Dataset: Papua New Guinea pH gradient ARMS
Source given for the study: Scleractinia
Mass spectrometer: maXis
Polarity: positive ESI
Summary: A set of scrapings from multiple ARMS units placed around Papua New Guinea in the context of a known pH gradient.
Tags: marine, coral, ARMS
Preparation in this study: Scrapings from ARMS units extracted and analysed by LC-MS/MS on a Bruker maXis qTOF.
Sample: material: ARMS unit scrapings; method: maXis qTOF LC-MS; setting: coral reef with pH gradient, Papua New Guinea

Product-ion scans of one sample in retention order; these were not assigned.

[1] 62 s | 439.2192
M/Z:
102.0530,116.0699,132.9702,158.9653,181.0305,181.0913,195.1055,199.0813,199.1090,209.0948,209.1170,213.1222,227.1038,254.0092,307.0490,310.1778,318.9634,323.9266,329.1844,341.1859,347.0743,381.0235
abundance:
18,13,14,10,12,14,13,14,25,17,15,100,14,10,10,14,14,14,11,12,16,13

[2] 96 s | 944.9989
M/Z:
107.9653,263.1227,478.1956,752.7613,826.1615,927.6372,939.5922,941.0630,944.9855
abundance:
38,17,28,18,15,11,14,12,100

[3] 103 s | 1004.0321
M/Z:
355.2524,656.7562,790.7684,834.7870,943.9851,945.0126,945.6840,946.0045
abundance:
10,4,5,12,100,27,8,9

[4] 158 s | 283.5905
M/Z:
93.0699,101.9968,105.0707,114.0896,119.0312,127.0883,136.0620,137.0655,143.0809,152.9486,167.0217,168.1243,180.9101,196.8524,211.0497,212.9506,217.1150,226.8969,235.0418,235.9763,245.2276,278.1524
abundance:
10,9,9,12,10,9,100,24,9,12,10,9,9,10,9,14,17,9,9,11,11,12

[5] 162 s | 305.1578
M/Z:
96.0443,124.0044,127.0323,136.0632,136.9328,138.0670,162.0237,171.1154,172.0330,181.0815,181.1029,185.0396,194.9138,198.9129,224.9168,245.0033,249.9310,256.1198,259.8533,266.1273,303.1870,305.1554
abundance:
23,16,16,17,20,16,17,18,16,16,17,18,23,17,23,18,15,19,15,17,17,100

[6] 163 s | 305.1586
M/Z:
115.0887,122.0618,129.0862,135.0298,135.0598,141.0481,153.0618,154.9388,169.9121,173.0813,183.0471,188.0322,202.1538,207.0615,208.1052,209.9957,220.9025,236.9372,262.9164,263.8951,274.8795,305.1562
abundance:
16,21,19,18,19,20,16,24,18,19,23,18,20,16,23,16,21,17,19,15,16,100

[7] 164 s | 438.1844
M/Z:
140.0359,157.0990,181.0984,200.1329,206.9642,209.0899,210.1111,213.1248,226.1187,227.0993,260.1100,261.1027,269.1421,293.1187,341.1051,358.3994,358.7235,364.3884,373.6707,403.8440,415.1848,421.9476
abundance:
16,15,49,16,21,53,14,100,20,17,17,15,17,15,20,20,21,20,15,15,17,15

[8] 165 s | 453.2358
M/Z:
116.0708,126.0548,130.0871,131.0882,136.0609,146.0216,149.9922,181.0305,181.0981,184.0717,199.1089,209.0919,227.1387,228.1443,229.1448,273.1236,278.8897,324.1989,343.1149,387.4603,402.2618,403.9040
abundance:
19,20,50,22,31,25,17,17,24,17,56,28,100,17,18,17,18,17,22,19,20,18

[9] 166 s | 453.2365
M/Z:
114.0619,115.0859,136.0760,151.0887,169.0649,180.0625,181.0986,193.1034,195.1111,199.1140,226.1541,227.1406,228.1403,239.1850,251.1280,278.0894,306.1466,308.1696,324.1914,337.8563,401.2208,431.1669
abundance:
19,18,34,19,17,17,26,17,17,19,25,100,16,16,17,17,24,17,31,25,18,18

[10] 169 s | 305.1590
M/Z:
105.0319,120.0800,121.0962,127.0367,128.0076,137.0446,149.0747,156.0878,163.0283,166.0944,168.0598,186.1240,192.0266,202.0576,206.0575,219.0223,226.9118,263.1487,269.0376,272.9558,293.1152,305.1583
abundance:
4,4,5,4,4,4,5,3,3,3,3,4,5,4,4,4,3,5,5,4,4,100

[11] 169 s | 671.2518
M/Z:
102.0578,116.0714,169.0571,173.0932,206.9297,241.0848,259.0915,260.0943,281.0808,284.1242,298.1039,302.1349,316.1162,342.1272,352.1152,370.1285,409.1403,431.1626,463.1453,481.1562,499.1769,556.1916
abundance:
19,22,17,100,15,35,28,13,11,28,20,35,28,14,13,22,15,17,13,12,16,16

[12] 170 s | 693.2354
M/Z:
134.9997,158.9628,173.0917,248.1250,284.1052,304.2551,324.1166,388.1264,404.6642,483.1919,493.1469,518.0751,521.1453,525.2752,549.0652,554.9614,561.6482,566.0004,579.5460,596.1763,611.6079,693.2322
abundance:
14,13,16,19,14,14,12,19,13,12,14,12,15,12,14,11,13,15,14,12,14,100

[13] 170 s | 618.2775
M/Z:
98.0578,126.0549,181.0938,199.1088,201.1111,209.0911,210.0928,227.1017,279.1557,295.1299,296.1349,306.1447,310.1852,324.1519,374.1736,377.2802,392.1820,393.1882,394.1866,477.9916,489.2345,505.1653
abundance:
5,8,15,13,5,26,7,16,10,37,9,23,6,9,7,5,100,26,7,6,23,6

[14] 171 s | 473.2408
M/Z:
126.0552,129.1043,136.0786,139.0298,173.0918,182.0817,217.0857,228.0376,230.2095,260.1068,277.0582,279.1327,280.1347,281.1210,316.0946,320.1020,350.7212,376.1909,377.1885,402.1342,421.2612,427.2377
abundance:
24,7,8,8,7,7,7,7,7,7,7,100,13,8,7,7,7,39,22,7,7,7

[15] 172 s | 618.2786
M/Z:
126.0542,181.0969,195.1144,199.1064,209.0921,210.0953,227.1020,228.1035,277.1177,295.1278,296.1293,297.1314,306.1471,324.1576,374.1656,392.1822,392.2777,393.1842,395.8911,437.3044,489.2349,618.2702
abundance:
5,10,6,19,31,4,19,5,7,20,5,5,12,9,4,100,5,29,4,5,7,7

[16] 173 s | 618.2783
M/Z:
102.0650,150.0872,187.1462,199.1091,200.1124,208.0161,208.9557,209.0925,210.0994,227.1039,278.1455,295.1331,306.1474,314.0983,324.1531,351.2018,392.1806,393.1824,394.2193,448.8914,543.9983,551.0392
abundance:
15,15,15,31,18,19,18,75,30,30,15,27,39,18,57,17,100,30,17,19,15,17

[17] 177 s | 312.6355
M/Z:
98.0576,136.0757,181.0983,182.1061,195.1176,199.1080,209.0932,225.1228,227.1047,232.0957,242.9269,243.1224,252.1288,260.1390,264.1053,267.1153,279.1347,280.1332,281.1164,290.1208,295.1291,306.1432
abundance:
12,25,50,15,21,50,96,15,18,13,17,12,14,20,12,14,100,24,13,31,14,13

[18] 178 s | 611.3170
M/Z:
102.0531,129.1156,175.1206,199.1488,223.1087,230.1612,272.1716,273.1736,311.2025,333.1031,370.1858,376.1772,381.0547,494.8279,576.2739,594.2814,611.3190
abundance:
4,3,6,4,3,4,100,24,4,4,5,5,3,3,3,3,23

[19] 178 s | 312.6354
M/Z:
100.0724,107.0568,121.0678,136.0753,165.0983,181.0986,182.0824,184.0933,196.1188,199.1024,209.0926,218.0974,231.1031,231.9551,232.1067,246.0261,273.1133,278.1491,279.1358,280.1389,281.1544,301.1252
abundance:
20,28,18,44,26,34,21,21,18,19,43,22,26,19,26,20,23,25,100,21,18,20

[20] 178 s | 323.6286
M/Z:
107.0485,116.0708,131.0563,133.0850,136.0760,147.9858,162.0312,188.0732,206.9155,208.0708,219.0908,226.0973,227.1007,245.1030,256.0593,257.0985,265.1024,270.1225,272.1740,283.1078,290.1077,314.1057
abundance:
31,19,22,27,100,20,21,20,20,20,23,24,21,21,20,22,37,25,20,21,22,21

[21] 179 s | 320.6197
M/Z:
107.0490,119.0476,136.0761,137.0792,177.0999,183.1469,203.1002,217.0936,230.0811,233.0599,239.0865,240.0786,242.0252,249.0824,264.0994,265.0993,274.1062,282.0997,289.1011,298.1043,309.0747,312.1017
abundance:
57,15,100,16,11,13,11,15,18,16,52,10,10,11,13,10,22,16,13,18,14,63

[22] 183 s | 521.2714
M/Z:
102.0591,129.1008,155.1272,169.1374,187.1455,199.1151,229.1479,258.1431,305.1861,306.1850,314.6986,409.1751,423.7116,431.2662,435.2222,449.9087,451.4935,458.7190,498.5026,498.9902,507.4874,516.9889
abundance:
14,21,15,14,100,14,14,27,20,14,14,30,14,14,14,16,25,16,24,41,28,16

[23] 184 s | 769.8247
M/Z:
120.0654,289.1280,290.1247,306.1413,544.1057,581.0709,666.5090,711.9106,736.5247,738.7733,739.0221,739.7905,762.2162,763.5469,763.7720,764.0543,764.5587,767.7587,767.7970,768.0621,768.3113,769.8139
abundance:
72,39,54,57,50,39,39,38,39,43,47,45,41,67,39,39,47,39,42,75,100,47

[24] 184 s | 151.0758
M/Z:
91.0554,94.0633,94.0787,104.0613,106.0642,107.0753,116.9333,120.0789,134.0988,134.8403,135.1044,135.1802,136.1114,148.1049
abundance:
16,11,14,10,13,12,9,15,28,11,100,4,14,6

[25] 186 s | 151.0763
M/Z:
91.0610,92.9643,96.9945,104.0064,108.0536,108.9014,109.0863,116.0643,116.9322,119.0746,120.0801,134.0961,134.8217,134.9419,135.1032,136.1050
abundance:
10,8,9,8,7,6,7,7,6,8,16,43,3,8,100,15

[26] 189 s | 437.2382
M/Z:
110.0715,111.0754,120.0793,126.0538,129.1013,130.0511,130.0864,130.1030,156.0777,177.0997,181.1204,183.1118,189.0833,196.1131,197.1680,213.0837,216.1376,226.1181,244.1304,313.1468,353.1963,437.2367
abundance:
32,9,20,11,42,10,10,9,16,9,9,10,15,8,8,9,9,18,15,8,8,100

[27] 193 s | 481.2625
M/Z:
129.1020,156.0730,158.9177,164.0770,183.1198,195.0778,218.0544,237.1303,263.0971,274.9785,284.0785,307.1608,314.1621,314.3879,326.2196,327.0612,341.2338,353.8327,371.1858,441.5307,445.8274,481.2617
abundance:
12,11,14,16,15,12,10,11,11,15,15,14,12,12,15,11,15,12,11,12,10,100

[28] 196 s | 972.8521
M/Z:
120.1105,197.1345,215.2686,284.1480,693.6927,714.2805,872.6463,895.0759,908.5458,923.0068,923.6175,924.0651,954.1495,956.4500,957.5951,958.8950,961.8307,966.1189,967.8270,968.6258,969.3011,969.6171
abundance:
49,51,44,77,60,51,57,45,43,49,65,47,66,100,60,75,60,45,47,82,45,69

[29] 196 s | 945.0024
M/Z:
321.0354,323.8944,367.1516,381.0507,502.8463,688.4140,697.0251,742.3852,801.8833,819.0888,942.0958,944.9894
abundance:
53,51,20,28,41,32,48,46,38,29,93,100

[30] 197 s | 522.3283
M/Z:
144.0777,161.0851,169.1325,183.1493,195.1157,197.1294,198.1333,211.1449,216.1454,254.2027,294.1383,294.1864,308.1983,348.9864,369.0722,379.2716,393.2047,395.4811,397.0975,407.2668,409.2456,410.2495
abundance:
24,22,36,66,31,57,32,47,23,19,20,73,40,24,21,56,19,31,22,23,100,36

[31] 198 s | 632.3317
M/Z:
110.0725,196.0854,212.1177,213.1225,249.1263,262.1458,279.1371,348.2060,358.1852,367.1828,368.1707,386.1823,404.2112,422.2394,460.2279,506.2888,523.1249,578.1243,604.3426,614.3145,615.3120,632.3286
abundance:
41,23,42,22,75,23,33,30,30,42,24,33,27,60,46,24,23,28,31,41,34,100

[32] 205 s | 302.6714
M/Z:
96.0678,110.0749,133.0989,161.0652,163.0362,183.0885,184.0989,189.0435,191.8945,194.9085,200.1219,202.0664,220.9620,233.0448,245.1126,248.0314,252.1480,258.1081,262.0784,275.9929,277.9172,290.2232
abundance:
97,90,88,100,90,71,90,71,81,100,84,75,90,67,65,72,78,71,70,75,65,75

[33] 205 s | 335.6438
M/Z:
130.0603,151.0862,156.0813,157.0829,189.0625,193.9953,228.0924,244.1163,253.1125,258.1045,264.1085,265.0182,267.1118,268.1245,271.1227,272.1050,282.1143,284.0855,295.0064,295.1735,296.0666,322.1455
abundance:
48,39,89,38,34,33,40,45,36,100,34,39,65,46,33,40,37,33,57,37,39,36

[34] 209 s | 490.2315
M/Z:
136.0677,141.1051,183.1116,188.0730,201.1255,202.1286,205.0956,207.0414,207.1530,212.0859,262.1190,263.1238,269.0734,302.1031,312.1404,334.9287,346.1442,402.1499,404.0318,409.2167,418.6548,466.2168
abundance:
16,16,18,35,42,18,100,16,17,15,43,27,17,15,15,16,25,15,20,15,19,16

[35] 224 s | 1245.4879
M/Z:
185.8011,384.2275,465.2207,650.3060,1025.7915,1078.9402,1131.3818,1207.4109,1208.1095,1212.6931,1220.1826,1223.5913,1225.7015,1226.2242,1226.4681,1229.7251,1230.7792,1234.5244,1240.2299,1240.7333,1241.2323,1245.4697
abundance:
13,21,17,11,13,22,20,12,22,15,10,12,15,11,11,28,13,10,14,27,8,100

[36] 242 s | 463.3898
M/Z:
135.0760,168.0779,183.0686,191.0406,203.0632,231.0981,249.9404,250.9356,283.9141,323.6975,331.1517,339.1781,341.8884,361.1324,388.8797,398.1531,445.3842,446.4200,447.3818,461.2927,461.3996,463.3896
abundance:
8,7,7,7,7,7,6,7,7,7,7,7,8,6,6,7,10,6,12,6,26,100

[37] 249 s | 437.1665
M/Z:
128.0955,144.0754,169.0883,178.0466,181.1002,183.0956,279.0749,280.1009,325.2642,336.9425,337.1142,354.1323,360.1254,371.1475,373.0978,393.1418,414.6579,415.1616,419.1684,428.1392,428.6541,437.1671
abundance:
18,22,19,18,17,15,17,19,15,16,30,17,21,19,17,14,16,17,17,16,19,100

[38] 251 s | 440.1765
M/Z:
129.0728,130.0661,156.0804,169.0701,183.0914,211.0876,224.0707,346.1198,347.1301,350.1383,353.1105,360.1303,366.1228,415.6548,416.1789,429.1491,429.6694,430.1757,437.1649,437.6690,438.1681,438.6631
abundance:
7,6,25,8,14,7,10,6,6,8,6,19,6,6,6,9,6,8,42,100,79,32

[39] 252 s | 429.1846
M/Z:
130.0682,136.0765,155.0765,156.0816,169.0986,173.1093,183.0959,280.1431,283.1099,308.1432,311.1499,326.1488,327.1188,334.1500,352.1394,354.1397,355.1530,362.1846,365.1596,406.6716,407.1691,429.1815
abundance:
35,21,14,100,20,14,23,16,15,21,22,46,14,13,14,15,28,18,15,13,13,39

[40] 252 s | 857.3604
M/Z:
107.9647,178.1024,205.0760,207.0759,231.1072,256.1229,274.1244,326.1441,357.1572,437.1590,517.2084,550.9370,662.5483,695.1089,781.5067,807.3990,834.2994,835.6279,836.3644,839.4003,855.3061,857.3615
abundance:
7,8,8,8,7,10,10,8,7,8,15,8,7,12,7,9,13,9,11,7,7,100

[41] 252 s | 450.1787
M/Z:
129.0613,130.0653,130.0898,137.0772,156.0797,171.0894,197.9233,220.1283,224.9434,235.1211,313.1153,329.1196,330.1132,353.1367,362.1277,383.1281,394.1288,395.1290,407.6645,421.1569,431.6692,440.1761
abundance:
14,60,16,18,100,16,18,17,18,19,18,15,23,17,17,27,16,15,16,35,25,16

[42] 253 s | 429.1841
M/Z:
130.0674,141.1000,144.0849,156.0811,173.1107,183.0918,197.0898,230.9014,232.1096,280.1525,284.1455,326.1504,327.1465,334.1898,344.1700,351.1573,353.0207,379.1908,380.1836,417.1741,427.1923,429.1781
abundance:
26,19,18,100,23,19,19,20,22,19,18,25,36,19,23,18,21,19,25,18,19,54

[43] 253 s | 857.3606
M/Z:
131.0016,165.0624,226.9448,289.0103,441.9028,468.9151,469.0616,506.8349,517.2148,526.2518,565.3473,571.8296,585.8585,624.2576,647.2541,723.5491,809.7812,835.3802,836.3721,840.2132,841.4135,857.3591
abundance:
9,12,9,11,14,15,11,12,9,18,14,11,10,10,9,16,12,12,9,9,11,100

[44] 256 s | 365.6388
M/Z:
129.1020,156.0826,157.0798,157.1414,169.0261,183.0928,189.9254,197.8925,224.9346,249.9529,251.0774,267.1704,270.1093,283.1299,288.1008,297.1015,308.0927,318.1075,323.8765,338.1343,344.1183,357.1120
abundance:
17,84,18,21,20,18,16,20,18,18,16,17,17,25,100,18,16,17,17,20,20,25

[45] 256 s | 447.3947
M/Z:
154.9982,156.0808,176.0341,184.0690,187.0755,208.1942,210.1820,220.0219,221.7997,222.1940,224.8749,225.2033,239.0957,266.9005,316.0839,343.2181,345.1491,351.0566,357.1346,412.1651,429.3886,447.3922
abundance:
9,9,7,7,7,8,9,10,8,15,7,7,8,8,10,8,7,8,7,7,7,100

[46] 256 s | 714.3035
M/Z:
194.0617,331.2205,364.9128,365.1257,370.1282,475.0807,513.0278,521.9736,534.7731,582.8326,582.9527,591.0580,597.2382,658.3338,674.8891,690.7867,702.2841,709.7242,711.2679,711.7722,712.3457,714.2995
abundance:
8,9,11,12,9,10,11,9,9,8,9,15,10,13,8,13,8,9,7,11,10,100

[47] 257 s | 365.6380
M/Z:
107.0513,125.9846,130.0693,145.0923,156.0812,157.0855,176.0710,184.1688,190.0844,195.1027,237.1148,248.0717,270.0994,275.0905,279.0990,288.0997,288.2427,297.1014,316.1050,318.1144,322.0952,328.1016
abundance:
9,11,9,13,50,24,10,12,10,11,11,10,19,10,11,100,10,21,9,10,10,15

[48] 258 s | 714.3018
M/Z:
107.9729,129.0997,216.0868,220.1340,232.0823,292.1414,332.9503,389.0247,441.9110,486.9789,493.1865,498.3089,560.2387,586.0414,588.1100,631.6432,638.2778,641.8477,711.7931,712.3188,712.6748,714.3018
abundance:
19,14,17,14,15,12,14,13,15,11,12,11,14,14,15,14,14,12,19,19,13,100

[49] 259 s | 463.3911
M/Z:
168.0805,180.1748,210.1487,221.9243,285.8726,297.9153,301.2439,305.9448,312.9042,324.9269,340.4072,347.4046,366.1420,370.8754,372.1221,445.3759,446.3796,447.4090,460.4043,461.2989,461.4041,463.3918
abundance:
18,16,17,16,19,19,15,16,17,19,20,19,19,16,19,83,35,17,19,17,16,100

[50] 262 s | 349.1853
M/Z:
101.9465,120.0822,128.9845,129.0658,137.0889,155.0825,156.0829,169.0779,173.1049,195.0972,207.0758,210.9456,223.9090,227.1245,241.9476,255.1429,260.8937,292.9449,334.8779,335.2786,347.0522,349.1828
abundance:
17,26,15,16,16,16,28,15,16,16,21,17,19,16,20,20,17,21,19,15,15,100

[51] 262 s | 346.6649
M/Z:
115.0375,120.0815,121.0985,129.0545,130.0648,136.0075,136.0763,137.0796,140.0830,150.1434,153.0667,155.0800,156.0817,171.0919,175.1059,183.0949,184.9313,191.1176,221.0919,266.9688,268.1081,285.7682
abundance:
36,100,32,30,47,29,53,30,28,37,31,34,88,29,31,56,35,28,29,30,42,31

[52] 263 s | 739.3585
M/Z:
156.0773,157.0879,159.0897,272.1740,399.1631,423.1696,437.1412,490.8604,504.2231,512.2552,522.2341,523.2268,550.2264,551.2238,565.3143,609.2384,711.3659,712.3545,722.3301,723.3365,724.3251,739.3546
abundance:
11,8,11,12,16,17,16,8,13,17,24,8,9,9,9,19,14,13,20,15,8,100

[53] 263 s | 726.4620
M/Z:
171.1102,289.0408,300.9180,307.9844,365.1866,417.8289,429.2021,446.3382,497.1725,499.0336,505.2816,549.3825,582.8856,592.6317,618.9288,625.7155,636.9164,656.7978,690.8600,708.4417,710.4588,726.4578
abundance:
15,21,15,14,14,13,9,14,11,9,9,16,9,12,10,11,9,10,15,11,9,100

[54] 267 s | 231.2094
M/Z:
97.0966,118.1103,126.9651,166.1331,167.1479,168.1400,170.9568,176.9703,189.1366,193.0016,208.2042,210.1892,212.2486,215.0908,216.2042,217.2033,222.2030,222.2217,223.1000,223.1892,224.1982,231.2086
abundance:
14,18,13,16,14,15,15,17,19,13,14,17,15,12,19,14,26,23,15,13,41,100

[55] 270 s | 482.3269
M/Z:
107.0856,135.0036,149.1356,156.0822,198.9663,205.0447,221.0772,229.1539,261.1115,267.1445,274.0948,318.9139,338.4017,338.9510,347.1747,359.9082,378.9327,402.7891,421.1592,423.1137,459.2179,482.3263
abundance:
5,7,5,5,4,5,5,4,4,5,5,4,3,4,4,5,4,4,4,4,5,100

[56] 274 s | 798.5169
M/Z:
107.9687,129.1023,131.0767,270.9766,294.9305,296.9984,357.9923,425.0722,428.9008,442.9280,446.2725,494.9602,518.2832,539.8842,581.8140,583.8752,647.8614,713.8864,734.8611,736.7290,769.8607,798.5180
abundance:
13,19,13,16,17,13,16,12,17,16,17,18,17,23,14,18,22,15,11,10,11,100

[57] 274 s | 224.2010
M/Z:
91.0629,99.9702,101.9492,107.0834,109.1029,116.9708,137.9663,143.9546,150.0262,156.9916,169.0492,180.1638,185.0151,196.9416,201.1758,205.1186,209.2090,210.1888,211.1808,222.1870,222.2176,224.1996
abundance:
13,29,41,14,15,14,13,14,16,14,15,15,15,16,15,19,17,14,14,18,15,100

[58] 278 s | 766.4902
M/Z:
107.9709,116.0686,128.9528,158.9578,165.1468,183.1117,224.1384,243.9424,260.1100,376.9632,403.9280,423.2363,438.2498,493.2707,551.3854,611.8295,651.2399,659.7388,718.3392,748.4750,762.1884,766.4854
abundance:
5,5,5,6,5,5,6,6,14,6,7,5,5,8,5,7,5,5,7,10,5,100

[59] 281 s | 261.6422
M/Z:
97.9927,107.0838,113.9897,145.0972,155.9935,162.0921,162.9395,169.0935,171.1129,180.0946,198.9193,199.1488,219.0696,219.1079,220.9263,231.1557,234.1092,242.0685,252.1794,253.1379
abundance:
72,70,97,83,76,100,79,75,76,80,99,92,73,80,72,73,83,76,75,80

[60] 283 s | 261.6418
M/Z:
98.9744,107.0485,112.9763,112.9932,127.0334,143.0849,146.0721,152.0784,162.9191,165.2057,165.9971,168.0160,175.1033,179.0971,184.0853,202.0690,206.0233,215.1198,222.1437,228.9672,230.0858,245.0438
abundance:
61,49,60,50,49,71,52,68,73,58,62,84,76,78,60,100,49,68,64,60,68,69

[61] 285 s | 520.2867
M/Z:
95.0833,115.0311,120.0801,123.0788,127.0316,128.0392,141.0434,144.0921,177.1582,184.0691,185.0362,192.1536,195.1196,202.0634,203.0641,204.0571,283.2105,318.8464,327.3242,333.3030,477.2915,520.2846
abundance:
7,9,10,8,9,8,8,9,8,9,8,9,9,100,13,8,7,8,8,9,8,27

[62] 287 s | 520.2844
M/Z:
115.0224,127.0311,128.0377,135.0829,140.0711,141.0474,156.0579,173.0942,190.1283,202.0636,239.1601,264.0726,272.9228,294.0391,331.2166,338.1158,370.4496,395.4768,395.9796,422.8799,438.9121,459.2812
abundance:
10,13,15,10,12,16,15,9,10,100,9,12,10,9,10,13,11,11,9,10,11,9

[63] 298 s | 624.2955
M/Z:
97.0102,101.0742,131.0973,162.0157,179.0519,215.1371,241.0689,255.0811,281.0908,282.1008,297.1872,308.0995,311.1146,316.2289,349.1861,350.1671,351.1700,374.2221,393.2243,395.4809,477.2415,478.2495
abundance:
13,12,13,13,12,14,15,32,12,19,12,14,13,16,12,25,20,39,22,12,100,41
